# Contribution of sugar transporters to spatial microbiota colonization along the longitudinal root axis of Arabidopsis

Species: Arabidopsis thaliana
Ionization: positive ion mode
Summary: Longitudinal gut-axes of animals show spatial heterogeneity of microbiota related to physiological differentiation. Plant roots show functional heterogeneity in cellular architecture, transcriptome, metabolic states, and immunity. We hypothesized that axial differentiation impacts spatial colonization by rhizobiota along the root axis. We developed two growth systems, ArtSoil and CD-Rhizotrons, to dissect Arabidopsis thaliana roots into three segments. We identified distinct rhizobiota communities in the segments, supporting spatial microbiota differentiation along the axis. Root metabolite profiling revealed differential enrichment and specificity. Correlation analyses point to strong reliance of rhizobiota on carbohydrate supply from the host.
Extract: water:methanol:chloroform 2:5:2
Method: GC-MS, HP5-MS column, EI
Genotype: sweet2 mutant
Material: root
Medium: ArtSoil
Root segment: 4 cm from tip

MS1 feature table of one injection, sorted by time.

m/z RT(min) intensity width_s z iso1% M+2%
141.0 16.01 1.2e3 2 - - -
171.0 16.01 2.2e3 3 - - -
97.9 16.01 1.2e3 6 - - -
71.1 16.02 4.8e3 2 - - -
83.0 16.02 1.5e3 6 - - -
95.0 16.02 1.3e3 3 - - -
93.0 16.02 1.2e3 6 - - -
85.1 16.02 4.5e3 2 - - -
99.0 16.02 2.2e3 3 - - -
155.0 16.02 1.7e3 2 - - -
113.0 16.02 1.6e3 3 - - -
437.2 16.02 1.3e3 6 - - -
187.0 16.02 4.7e3 2 - - -
218.1 16.04 8.1e3 2 - - -
308.1 16.05 2.9e3 2 - - -
307.1 16.08 1.9e3 5 - - -
322.0 16.09 2.3e3 4 - - -
219.1 16.09 2.2e3 7 - - -
262.0 16.09 1.2e3 4 - - -
331.1 16.09 1.5e3 3 - - -
119.0 16.09 1.5e3 15 - - -
103.0 16.10 5.4e3 10 - - -
305.1 16.10 1.5e3 4 - - -
143.0 16.10 1.4e3 8 - - -
205.1 16.10 5.2e3 7 - - -
319.1 16.10 3.3e3 4 1 34 -
221.0 16.10 1.6e3 5 - - -
107.0 16.10 1.4e3 27 - - -
157.0 16.10 1.1e3 7 - - -
169.0 16.10 2.8e3 2 - - -
231.0 16.10 1.6e3 2 - - -
249.0 16.10 1.2e3 5 - - -
243.1 16.11 2.7e3 2 - - -
271.1 16.11 2.6e3 1 1 25 -
229.0 16.11 1.2e3 2 - - -
361.1 16.11 1.1e4 2 1 34 18
206.0 16.12 1.9e3 5 - - -
191.0 16.12 4.6e3 3 1 22 -
327.1 16.16 1.3e3 2 - - -
231.0 16.24 1.4e3 2 - - -
133.0 16.24 1.0e4 3 - - -
129.1 16.24 1.0e4 2 - - -
320.2 16.24 8.9e3 2 - - -
367.1 16.24 8.2e3 2 1 39 25
103.0 16.24 8.1e3 2 1 13 -
291.1 16.24 6.7e3 2 1 27 -
393.2 16.24 4.6e3 2 1 37 22
293.1 16.24 4.0e3 2 1 29 -
321.1 16.24 3.6e3 2 1 26 18
143.0 16.24 2.6e3 3 - - -
441.1 16.24 2.1e3 1 1 37 24
190.0 16.24 2.1e3 2 - - -
161.0 16.24 1.9e3 2 - - -
230.0 16.24 1.8e3 2 - - -
215.0 16.24 1.5e3 2 - - -
432.2 16.24 9.5e3 2 - - -
433.2 16.24 8.8e3 2 1 47 21
205.1 16.24 5.5e3 3 - - -
507.2 16.24 3.6e3 2 1 46 -
189.0 16.24 2.5e3 2 - - -
243.1 16.24 2.4e3 2 1 25 -
206.0 16.24 2.3e3 3 - - -
456.1 16.24 1.8e3 2 - - -
177.0 16.24 1.7e3 3 - - -
509.2 16.24 1.2e3 2 1 32 -
203.0 16.25 1.7e3 2 - - -
419.1 16.25 1.6e3 2 - - -
157.0 16.25 1.3e3 3 - - -
145.0 16.25 1.6e3 3 - - -
343.1 16.25 2.8e3 3 - - -
325.0 16.25 1.9e3 1 - - -
279.0 16.25 1.4e3 3 - - -
431.1 16.26 2.3e3 2 - - -
415.0 16.26 5.5e3 2 1 41 -
324.9 16.26 2.1e3 2 - - -
417.0 16.26 1.7e3 2 1 39 -
248.9 16.26 1.2e3 2 - - -
268.0 16.26 1.2e3 3 - - -
429.1 16.26 7.8e3 2 - - -
295.1 16.26 4.5e3 2 1 32 21
430.1 16.26 3.8e3 2 - - -
327.0 16.26 3.3e3 2 1 31 29
342.0 16.26 3.1e3 2 - - -
504.1 16.26 2.7e3 2 - - -
461.0 16.26 2.4e3 1 1 28 -
505.1 16.26 2.3e3 2 1 34 -
402.9 16.26 1.6e3 2 - - -
339.0 16.26 1.5e3 2 1 32 -
475.0 16.26 1.3e3 2 1 39 -
489.0 16.26 1.2e3 2 1 51 -
341.0 16.27 7.7e3 2 - - -
503.1 16.27 4.8e3 2 - - -
401.0 16.27 4.3e3 2 1 32 -
398.9 16.27 1.9e3 2 - - -
535.0 16.27 1.5e3 2 1 43 -
577.1 16.27 1.5e3 1 1 47 -
232.1 16.27 8.8e3 2 - - -
358.1 16.27 7.2e3 2 1 32 8
233.1 16.27 2.9e3 1 - - -
145.0 16.35 1.4e3 2 - - -
117.0 16.35 4.8e3 2 - - -
327.2 16.36 4.9e3 2 1 31 -
132.0 16.36 2.9e3 3 - - -
128.9 16.36 2.0e3 2 - - -
361.1 16.41 1.4e3 1 1 39 28
321.1 16.43 1.2e3 2 - - -
205.1 16.43 4.9e3 2 - - -
320.1 16.43 2.8e3 2 - - -
157.0 16.43 1.5e3 2 - - -
319.1 16.44 7.5e3 2 - - -
218.0 16.44 1.3e3 3 - - -
327.3 16.44 8.1e3 2 1 27 12
217.1 16.44 3.8e3 3 - - -
206.1 16.44 1.2e3 2 - - -
262.0 16.44 1.2e3 2 - - -
83.0 16.45 1.5e3 2 - - -
290.0 16.48 1.8e3 2 - - -
316.0 16.49 2.4e3 2 - - -
155.0 16.59 2.8e3 2 - - -
97.0 16.59 2.7e3 3 - - -
125.0 16.59 1.5e3 2 - - -
143.0 16.59 1.4e3 2 - - -
231.1 16.59 1.2e3 2 - - -
157.1 16.59 7.0e3 2 1 15 9
83.0 16.59 2.0e3 2 - - -
111.0 16.59 2.0e3 2 - - -
139.0 16.60 2.6e3 2 - - -
229.1 16.60 2.3e3 2 - - -
247.1 16.60 1.2e3 2 - - -
205.0 16.64 2.9e3 4 - - -
319.1 16.64 5.1e3 2 1 31 19
116.0 16.65 1.2e3 2 - - -
257.2 16.65 2.7e3 2 1 22 -
239.2 16.65 1.4e3 2 - - -
129.0 16.66 2.2e3 3 - - -
221.1 16.68 3.9e3 2 1 25 14
369.0 16.68 1.2e3 2 - - -
295.0 16.68 2.0e3 2 1 33 27
369.1 16.68 1.3e3 2 - - -
83.0 16.69 3.1e3 5 - - -
201.1 16.69 1.8e3 2 - - -
126.1 16.69 6.9e3 3 - - -
155.1 16.69 4.4e3 3 - - -
125.1 16.69 1.5e3 3 - - -
157.1 16.70 9.1e3 3 1 15 12
139.1 16.70 5.0e3 2 - - -
97.0 16.70 4.2e3 4 - - -
111.1 16.70 3.3e3 3 - - -
229.1 16.70 3.1e3 3 - - -
143.0 16.70 1.8e3 2 - - -
231.1 16.70 1.7e3 2 - - -
247.1 16.70 1.7e3 2 - - -
108.0 16.70 1.6e3 2 - - -
215.0 16.71 1.4e3 3 - - -
71.1 16.73 4.8e3 2 - - -
85.1 16.73 4.5e3 2 - - -
99.0 16.74 1.9e3 3 - - -
113.0 16.74 1.8e3 5 - - -
221.0 16.78 1.7e3 3 - - -
111.0 16.85 2.3e3 6 - - -
247.1 16.85 1.2e3 2 - - -
124.0 16.86 1.8e3 2 - - -
213.0 16.86 1.4e3 3 1 20 -
157.1 16.86 7.2e3 2 1 14 -
67.0 16.86 6.9e3 2 - - -
262.2 16.86 5.3e3 1 1 30 -
150.1 16.86 4.5e3 2 - - -
82.1 16.86 4.2e3 2 - - -
97.0 16.86 4.0e3 6 - - -
155.0 16.86 3.2e3 2 - - -
229.1 16.86 2.8e3 2 1 25 -
68.1 16.86 2.7e3 2 - - -
178.1 16.86 2.6e3 2 - - -
220.1 16.86 2.2e3 2 - - -
122.0 16.86 1.8e3 1 - - -
137.0 16.86 1.8e3 2 - - -
163.1 16.86 1.6e3 2 - - -
201.0 16.86 1.5e3 2 - - -
151.0 16.86 1.5e3 6 - - -
231.1 16.86 1.4e3 3 - - -
156.0 16.86 1.3e3 2 - - -
179.0 16.86 1.3e3 2 - - -
187.0 16.86 1.3e3 2 - - -
337.2 16.86 9.7e3 1 1 27 -
81.1 16.86 7.6e3 2 - - -
96.1 16.86 4.7e3 6 - - -
83.0 16.86 3.9e3 2 - - -
109.1 16.86 3.8e3 2 - - -
139.1 16.86 2.7e3 2 - - -
110.0 16.86 2.7e3 4 - - -
136.0 16.86 2.5e3 2 - - -
123.0 16.86 2.2e3 2 - - -
164.1 16.86 2.1e3 1 - - -
176.9 16.86 1.2e3 2 - - -
165.0 16.87 1.3e3 3 - - -
138.1 16.87 1.4e3 2 - - -
132.0 16.89 3.8e3 5 - - -
84.0 16.89 2.6e3 3 - - -
199.0 16.89 2.2e3 3 - - -
354.2 16.89 1.2e3 1 - - -
